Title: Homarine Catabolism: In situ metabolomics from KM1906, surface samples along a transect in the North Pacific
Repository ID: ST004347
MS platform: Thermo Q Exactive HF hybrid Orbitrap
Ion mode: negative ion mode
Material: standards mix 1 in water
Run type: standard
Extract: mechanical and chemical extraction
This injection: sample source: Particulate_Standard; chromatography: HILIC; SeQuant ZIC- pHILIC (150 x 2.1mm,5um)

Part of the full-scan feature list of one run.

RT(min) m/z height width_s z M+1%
5.01 93.019 8.0e4 4 - -
5.01 292.192 7.7e4 14 - -
5.03 132.056 3.0e5 6 - -
5.03 120.056 1.6e5 6 - -
5.03 121.051 1.5e5 8 - -
5.03 105.045 1.2e5 11 - -
5.03 130.040 1.1e5 7 - -
5.03 173.082 9.7e4 8 - -
5.03 150.066 9.7e4 6 - -
5.03 118.040 8.8e4 8 - -
5.03 147.067 8.5e4 4 - -
5.03 138.940 7.2e4 37 - -
5.03 157.051 6.9e4 8 - -
5.03 188.092 5.4e4 19 - -
5.04 82.040 3.5e5 4 - -
5.04 91.029 2.6e5 8 - -
5.04 92.024 2.5e5 5 - -
5.04 65.013 2.1e5 4 - -
5.04 82.029 1.7e5 4 - -
5.04 68.013 1.6e5 4 - -
5.04 163.062 1.5e5 6 - -
5.04 145.051 1.4e5 6 - -
5.04 148.051 1.4e5 5 - -
5.04 136.051 1.4e5 7 - -
5.04 123.055 1.3e5 8 - -
5.04 171.066 1.2e5 9 - -
5.04 81.045 1.2e5 9 - -
5.04 133.051 1.1e5 8 - -
5.04 124.051 1.1e5 8 - -
5.04 110.035 1.1e5 10 - -
5.04 248.080 9.8e4 57 - -
5.04 157.011 9.6e4 7 - -
5.04 114.019 9.0e4 13 - -
5.04 134.035 7.9e4 5 - -
5.04 99.019 7.5e4 17 - -
5.04 151.039 6.6e4 15 - -
5.04 187.061 6.4e4 5 - -
5.04 95.024 6.3e4 15 - -
5.04 107.024 5.8e4 16 - -
5.04 128.034 5.7e4 13 - -
